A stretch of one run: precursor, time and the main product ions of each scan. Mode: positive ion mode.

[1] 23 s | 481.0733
```text
155.019 6
173.030 6
198.975 6
198.985 13
228.985 12
240.986 11
258.997 13
282.998 11
301.008 100
319.019 39
```

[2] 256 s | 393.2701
```text
93.070 67
99.044 85
107.086 88
109.065 76
121.101 74
123.081 67
125.096 78
127.112 78
163.112 75
393.265 100
```

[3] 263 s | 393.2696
```text
93.070 34
99.044 47
107.086 44
109.065 41
123.081 40
125.096 46
127.112 41
163.112 34
205.122 36
393.264 100
```

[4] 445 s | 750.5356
```text
81.070 7
93.070 6
95.086 13
107.086 13
109.101 13
119.085 7
145.102 8
359.410 6
715.179 6
750.545 100
```

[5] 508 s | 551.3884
```text
81.070 11
95.086 8
149.096 9
151.112 10
239.126 20
282.279 18
295.152 9
296.259 12
366.680 8
551.390 100
```

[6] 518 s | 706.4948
```text
91.907 3
327.080 15
383.141 30
439.203 50
495.266 100
551.328 36
607.391 39
663.457 23
```

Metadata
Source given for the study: Homo sapiens
MS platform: Q Exactive
Preparation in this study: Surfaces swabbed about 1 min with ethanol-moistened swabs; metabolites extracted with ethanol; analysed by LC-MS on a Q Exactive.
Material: surface swab
Extract: ethanol
Setting: house
Dataset: Homechem LCMS data
